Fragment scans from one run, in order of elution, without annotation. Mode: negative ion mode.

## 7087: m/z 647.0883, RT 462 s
588.0770	10
442.0130	4
346.0580	21
323.0259	100
300.0490	100
96.9707	7
78.9556	4

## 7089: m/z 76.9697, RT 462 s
76.9730	67
76.9681	67
59.9699	100

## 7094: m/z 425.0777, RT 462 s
408.1194	15
408.0115	15
304.0615	15
288.0862	15
272.9573	22
254.0761	15
231.0452	15
197.0531	47
171.0835	100
160.0062	22
158.9238	22
153.0694	36
143.0482	49
138.9786	15
134.0454	36
115.0050	15
105.9967	22
96.9721	22
88.0415	7
78.9594	43
74.0198	7
41.9999	7

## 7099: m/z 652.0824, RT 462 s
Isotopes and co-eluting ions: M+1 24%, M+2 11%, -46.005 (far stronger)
652.0875	100
634.0577	3
572.1038	2
554.1055	10
419.0523	2
408.0229	2
408.0058	2
389.0365	2
384.9785	2
346.0581	2
328.0432	2
324.0421	2
323.0261	25
306.0764	3
305.0178	2
304.0492	2
272.0898	2
214.0112	3
211.0022	5
134.0470	2
96.9707	14
78.9619	2

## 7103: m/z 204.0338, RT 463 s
71.0142	100

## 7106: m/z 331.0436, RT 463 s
259.0251	62
251.1638	5
241.0115	9
214.9517	9
200.9361	5
196.9407	5
185.0594	5
182.9342	9
174.9704	5
159.0089	5
154.9894	5
150.9800	23
146.0400	5
128.0349	5
120.9785	5
96.9694	9
96.0115	5
78.9569	100

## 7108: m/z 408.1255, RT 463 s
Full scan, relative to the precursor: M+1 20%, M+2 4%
288.0790	100
246.0747	16
229.0419	22
184.0668	11
179.0533	11
173.0613	67
172.0737	74
170.0467	16
168.0298	11
166.0974	11
155.0542	11
154.0619	16
143.0482	11
132.0293	34
131.0430	11
115.0502	22
115.0050	27
98.0238	16
88.0376	11
78.9594	16
71.0118	11
42.0008	16

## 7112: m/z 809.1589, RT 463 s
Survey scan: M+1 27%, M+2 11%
809.1533	100
606.0681	3
572.1206	11
508.1168	3
485.1094	5
402.9976	5
402.0729	3
384.9730	3
346.0399	3
328.0560	3
328.0280	3
323.0311	5
300.0370	3
134.0503	8

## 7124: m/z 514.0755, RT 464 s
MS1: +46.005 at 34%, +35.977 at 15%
503.1208	9
338.0458	31
323.0306	9
304.0561	100
300.0487	45
286.0454	9
272.0847	95
254.0734	13
226.0909	4
210.0885	4
197.0587	13
185.0534	4
179.0418	9
175.0111	9
168.9908	4
166.9675	4
166.0935	4
160.0006	4
143.0446	18
128.0331	18
96.9678	9
78.9605	9

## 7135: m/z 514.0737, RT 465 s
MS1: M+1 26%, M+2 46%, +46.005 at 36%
338.0432	12
323.0281	17
306.0735	5
304.0586	71
300.0414	7
286.0526	5
280.0269	5
273.0916	5
272.0824	100
254.0914	5
254.0712	9
252.0639	5
211.0039	5
203.0487	5
197.0607	5
179.0399	9
175.0185	5
153.0674	5
143.0463	28
128.0331	7

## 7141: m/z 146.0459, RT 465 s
102.0641	100

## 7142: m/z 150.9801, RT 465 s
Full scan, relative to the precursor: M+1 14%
78.9568	100

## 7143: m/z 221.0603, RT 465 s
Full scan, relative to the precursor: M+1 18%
120.0128	100
78.9555	100
59.0172	50

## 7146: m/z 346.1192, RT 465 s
199.0719	10
150.9763	4
134.0469	17
128.0331	12
96.9665	25
78.9580	100

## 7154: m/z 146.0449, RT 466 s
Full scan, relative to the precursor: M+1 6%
102.0613	100

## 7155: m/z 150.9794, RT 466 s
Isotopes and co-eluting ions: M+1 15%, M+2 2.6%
78.9568	100
59.0053	15

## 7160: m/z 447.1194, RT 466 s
447.1203	61
429.9835	24
272.0848	49
254.0780	36
225.0210	24
210.1028	24
210.0804	49
185.0592	24
179.0418	24
174.0254	24
168.0296	24
146.0449	12
146.0330	12
145.0583	24
143.0497	49
141.0651	12
129.0383	24
128.0331	100
99.0517	12
96.9706	24
78.9580	36
59.0128	12

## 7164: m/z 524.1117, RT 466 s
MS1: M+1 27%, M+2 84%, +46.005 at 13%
524.1182	29
524.1053	19
516.1229	19
348.0864	29
346.0734	29
346.0525	19
306.0907	19
306.0760	100
304.0611	72
300.0414	19
272.0848	55
254.0757	29
185.0515	19
179.0455	19
175.0185	19
168.9927	19
143.0430	29
128.0394	19
105.9980	19
78.9642	10
78.9518	10
74.0209	10

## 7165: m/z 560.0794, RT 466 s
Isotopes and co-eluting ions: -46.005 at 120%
300.0487	100
259.0248	37
198.9946	6
168.9908	6
96.9678	25
78.9630	4

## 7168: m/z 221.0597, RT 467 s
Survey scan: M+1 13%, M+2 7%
120.0052	4
78.9569	100
62.9662	4

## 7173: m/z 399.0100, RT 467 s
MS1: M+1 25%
290.9193	5
282.9624	5
259.0320	5
229.0100	14
228.9611	18
211.0022	9
210.9471	5
180.8931	5
178.8804	18
170.9990	5
168.9911	71
158.9185	5
154.9772	5
153.0659	5
150.9852	5
138.9720	5
96.9680	45
78.9606	100
62.9617	5
59.0118	9

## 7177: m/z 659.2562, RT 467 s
659.2546	17
642.2431	9
641.2607	17
641.2358	17
623.2525	9
467.1948	21
449.1465	13
426.0190	9
408.0030	9
370.1698	13
370.1536	9
352.1490	21
347.0548	9
346.0608	41
329.1156	9
313.0431	13
312.0444	100
259.0229	41
214.0708	25
170.0448	9
96.9694	37
78.9569	13

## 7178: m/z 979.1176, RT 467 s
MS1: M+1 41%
979.1236	100
961.0925	2
844.0517	2
659.1140	3
659.0995	3
650.0689	3
634.0507	1
632.0461	1
539.6671	1
535.4124	1
467.1674	2
426.0219	1
384.9841	1
370.1563	1
352.1569	2
346.0634	2
346.0424	2
313.0480	2
312.0519	1
215.0773	1
214.0811	2
173.0576	1

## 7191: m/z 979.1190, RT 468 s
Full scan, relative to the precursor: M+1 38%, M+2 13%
979.1192	100
847.9425	1
844.0640	1
828.0603	3
805.9788	4
730.0255	1
673.0977	1
673.0685	1
673.0430	1
651.0616	3
650.0797	3
650.0510	3
634.0790	1
634.0684	3
632.0602	1
583.2383	1
323.0463	1
323.0311	8
300.0516	1
259.0206	6
96.9680	4
78.9594	1

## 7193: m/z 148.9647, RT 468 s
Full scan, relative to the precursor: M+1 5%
78.9593	100

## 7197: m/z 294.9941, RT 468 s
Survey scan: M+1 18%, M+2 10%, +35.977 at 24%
294.9957	18
213.0831	18
155.0139	18
154.9911	18
146.0451	36
138.9869	18
128.0316	36
127.0478	18
111.0124	100
102.0614	36
102.0543	36
96.9693	18
85.0300	18
83.0118	18
78.9593	18
42.9984	36

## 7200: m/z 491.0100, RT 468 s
402.9919	5
329.0212	3
323.0285	59
300.0466	3
282.9765	3
280.0367	3
280.0155	7
259.0183	3
243.0335	3
210.9981	5
185.0536	3
168.9928	3
166.9750	42
158.9202	3
155.0454	3
138.9819	3
96.9693	12
78.9593	100

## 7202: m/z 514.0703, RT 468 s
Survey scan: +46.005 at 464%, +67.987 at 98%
346.0581	22
338.0333	22
306.0714	22
304.0638	52
300.0417	8
272.0897	100
254.0782	15
220.8964	8
198.9155	8
179.0420	8
177.0284	8
175.0057	8
171.0320	8
168.9874	8
166.9732	57
143.0448	15
134.0486	8
128.0412	15
128.0301	8
99.0560	8
96.9652	8
78.9568	69

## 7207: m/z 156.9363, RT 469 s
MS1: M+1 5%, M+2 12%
138.9240	30
78.9606	30
76.9693	15
59.0118	100

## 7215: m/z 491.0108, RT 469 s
323.0235	72
280.0249	4
272.9549	4
211.0001	4
166.9732	52
158.9256	4
96.9707	7
78.9568	100

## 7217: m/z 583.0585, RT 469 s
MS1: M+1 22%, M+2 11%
583.0516	6
402.9947	4
362.9385	4
324.0294	6
323.0260	100
300.0539	4
259.0251	12
96.9707	11
78.9593	6

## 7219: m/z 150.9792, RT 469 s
78.9606	100

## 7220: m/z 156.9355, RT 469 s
138.9289	25
78.9569	25
59.0140	100

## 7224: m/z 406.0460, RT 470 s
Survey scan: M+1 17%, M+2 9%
318.1428	7
294.9354	20
293.9734	7
274.0821	33
230.0936	95
227.9968	7
226.9308	7
218.0923	20
216.0779	13
216.0614	7
187.0815	13
180.8969	7
173.0686	7
168.9856	13
166.9696	13
158.9256	7
147.0572	7
125.0286	7
96.9707	47
96.0046	7
78.9581	100
50.9037	7

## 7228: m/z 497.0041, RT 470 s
330.0186	3
329.0187	100
304.0541	5
300.0467	18
272.0921	3
266.9984	3
231.0430	7
199.0027	3
197.0630	5
185.0556	22
167.0477	3
166.9732	42
153.0694	5
114.0546	3
96.9707	16
78.9594	59

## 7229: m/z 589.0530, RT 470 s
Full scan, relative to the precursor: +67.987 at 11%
330.0313	4
329.0187	100
312.9536	6
300.0394	4
259.0229	6
185.0498	4
96.9707	6

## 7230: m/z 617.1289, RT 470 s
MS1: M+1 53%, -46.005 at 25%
528.9715	10
519.0102	10
455.0142	10
450.1447	10
449.1435	100
431.1445	52
426.0247	21
346.0581	10
334.1205	10
329.0212	41
317.0960	10
317.0760	10
311.0895	10
299.0836	10
293.9758	10
185.0594	10
176.9368	10
166.9714	41
132.0309	10
96.9707	10
96.9624	10
78.9581	21

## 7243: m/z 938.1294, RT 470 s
938.1307	100
609.0743	4
329.1104	2
311.0995	2
311.0821	2
300.0540	4
290.9720	2
267.0995	2
229.0418	2
214.0729	2
210.0481	2
197.0590	4
197.0472	2
196.0661	2
166.9696	2
153.0729	2
153.0659	7
132.0276	4
131.0430	2
113.0335	4
96.9680	2
88.0402	2

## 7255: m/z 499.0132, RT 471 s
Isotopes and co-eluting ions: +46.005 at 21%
402.9865	14
384.9815	14
331.0227	29
329.0214	100
295.0273	14
254.9437	14
226.9352	7
197.0571	21
185.0595	7
185.0480	14
168.9966	7
168.9820	7
168.0299	7
166.9733	14
158.9203	14
153.0643	7
148.9685	7
134.0504	7
128.0397	7
96.9694	45
80.9647	14
78.9557	59

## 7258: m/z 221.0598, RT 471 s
134.0325	100
120.0207	50
120.0099	50
78.9594	50
59.0173	50

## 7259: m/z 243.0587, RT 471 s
156.0058	7
113.0320	7
96.9694	14
78.9606	100
62.9640	4

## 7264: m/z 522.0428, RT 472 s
522.0367	95
426.0162	21
425.9843	7
408.0089	95
344.0302	7
334.9225	7
333.9178	7
332.9197	7
328.0358	14
291.9604	7
290.9625	21
272.9551	36
262.0804	7
254.9459	100
192.9991	14
192.9874	7
186.0452	7
158.9274	21
158.9150	7
134.0504	14
96.9680	7
78.9569	14

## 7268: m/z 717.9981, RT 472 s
629.0508	18
531.0971	6
531.0745	9
427.0174	4
426.0162	100
371.0437	4
323.0237	11
211.0043	4
96.9722	6

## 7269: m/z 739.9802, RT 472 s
739.9761	10
629.0261	10
426.0220	79
392.9125	100

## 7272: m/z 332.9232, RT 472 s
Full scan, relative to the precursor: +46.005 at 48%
314.9129	16
218.8920	16
186.0604	16
185.0536	24
158.9203	8
153.0016	8
142.0768	8
142.0634	8
129.0305	8
128.0301	16
116.0894	8
96.9638	8
78.9569	100

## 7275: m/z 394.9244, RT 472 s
376.9347	5
376.9101	5
312.9485	15
288.8809	5
250.9345	10
226.9393	25
210.9981	5
208.9437	5
208.9295	31
200.9460	10
178.8841	10
176.9387	10
166.9732	20
148.9701	25
96.9680	10
78.9606	100
59.0140	5

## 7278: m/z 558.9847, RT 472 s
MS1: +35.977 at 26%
370.9271	5
346.9657	4
329.0263	5
300.0442	9
290.9648	100
272.9503	4
267.0237	4
267.0145	26
259.0161	5
174.9797	4
96.9652	4
78.9569	5

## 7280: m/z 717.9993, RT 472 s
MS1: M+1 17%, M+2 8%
717.9911	4
427.0317	4
427.0201	4
426.0189	100
290.9648	8

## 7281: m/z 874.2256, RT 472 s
830.1155	4
787.1968	8
786.1957	12
614.0433	4
614.0190	4
606.0679	4
582.9261	16
527.9701	12
482.0966	4
427.0056	4
426.0073	25
290.9672	16
166.9732	100
78.9594	16

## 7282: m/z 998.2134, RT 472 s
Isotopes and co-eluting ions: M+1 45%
998.2187	100
426.0160	10
290.9696	99
166.9750	8

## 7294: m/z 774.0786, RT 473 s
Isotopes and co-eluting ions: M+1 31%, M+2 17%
774.0881	8
483.0998	9
482.1028	100
306.0813	4
290.9672	66

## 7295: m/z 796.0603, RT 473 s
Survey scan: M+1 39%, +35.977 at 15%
796.0604	53
584.0666	5
584.0292	3
504.1211	3
504.1085	7
504.0832	13
482.0966	33
312.9485	100
306.0813	5
290.9624	26

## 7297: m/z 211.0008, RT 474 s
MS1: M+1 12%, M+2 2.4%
210.9980	11
178.8934	11
178.8822	6
120.9707	11
96.9790	6
96.9735	17
80.9684	11
78.9618	100

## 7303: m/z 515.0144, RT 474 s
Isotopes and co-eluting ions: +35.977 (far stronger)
460.9348	12
435.1125	24
412.8734	12
403.0058	12
384.9756	24
359.0432	12
329.0211	85
323.0284	48
314.1004	12
304.0638	12
295.0246	12
288.8927	12
272.9525	12
197.0550	12
185.0593	24
184.9886	100
166.9822	12
166.9767	24
158.9290	12
96.9665	24
86.0215	12
78.9581	60

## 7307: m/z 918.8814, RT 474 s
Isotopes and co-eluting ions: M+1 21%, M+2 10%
918.8760	48
706.8631	3
627.8912	3
626.9022	100
346.0396	3
323.0284	21
291.9626	3
290.9670	35
268.0256	3
211.0021	3
192.9892	3

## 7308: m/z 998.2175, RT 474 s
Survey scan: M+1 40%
998.2049	81
626.9058	3
290.9670	100

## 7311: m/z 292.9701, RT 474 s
292.9742	7
213.0030	10
210.9980	7
195.0070	3
194.9952	13
192.9911	3
178.9348	3
176.9872	17
174.9852	10
160.9281	34
158.9273	10
140.9835	3
131.0848	7
122.9772	3
120.9707	7
98.9734	10
96.9693	58
80.9634	38
78.9581	100

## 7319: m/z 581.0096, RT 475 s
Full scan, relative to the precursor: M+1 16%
405.0111	6
402.9861	9
338.9794	15
323.0309	6
306.0811	6
304.0588	6
291.9650	6
290.9670	100
289.0384	20
272.9525	6
272.1012	6
254.9390	3
250.9722	3
241.0136	9
198.9967	3
174.9759	3
168.9891	6
158.9095	3
128.0364	6
96.9679	18
96.9582	12
78.9606	12

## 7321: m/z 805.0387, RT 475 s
787.0072	17
611.0696	17
611.0349	100
611.0210	100
606.2026	17
597.1620	17
596.9663	17
499.0260	34
482.0933	17
450.1146	17
402.9889	34
384.9783	17
329.0109	17
323.0233	17
306.0688	17

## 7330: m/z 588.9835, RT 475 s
403.9937	19
403.0059	19
402.9918	52
385.9881	43
329.0211	79
328.9217	13
324.0192	13
323.0108	13
306.0173	19
295.0246	13
290.9719	13
290.9551	13
273.9494	13
272.9502	19
210.9960	13
192.9911	19
175.9829	19
158.9238	100
112.0228	32
111.0168	81
96.9679	19
78.9568	56

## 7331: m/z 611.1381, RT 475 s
435.0393	19
435.0100	31
402.9833	19
351.0028	13
332.9297	13
319.0380	44
312.9410	13
306.0836	100
304.0466	6
290.9599	19
280.0107	6
272.0827	6
254.9861	19
254.0692	6
253.0423	6
198.0603	6
197.0510	13
168.9873	6
158.9220	6
153.0624	6
96.9762	6
96.9693	13

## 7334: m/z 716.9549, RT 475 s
618.9449	6
472.8699	6
426.0246	20
424.9666	8
403.9937	6
402.9946	55
392.9149	100
389.0335	6

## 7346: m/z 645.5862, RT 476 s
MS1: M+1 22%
645.5767	86
634.1071	22
634.0717	43
620.0432	22
578.0678	29
522.0491	29
402.9974	100
384.9839	55
346.0554	36
290.9695	47
287.0067	22
286.9876	14
272.9619	29
272.9456	14
211.0021	14
192.9911	14
174.9778	22
158.9308	14
134.0486	56
111.0182	99
96.9721	14
78.9606	22

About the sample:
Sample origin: Homo sapiens
Acquired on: ABI Sciex 6600 TripleTOF
This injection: material: Cultured cells; strain: PLC/PRF/5 (PLC) hepatocellular carcinoma cell line; genotype: circLARP2 knockout; chromatography: HILIC; ACQUITY UPLC BEH Amide (100 x 2.1mm,1.7um)
Dataset: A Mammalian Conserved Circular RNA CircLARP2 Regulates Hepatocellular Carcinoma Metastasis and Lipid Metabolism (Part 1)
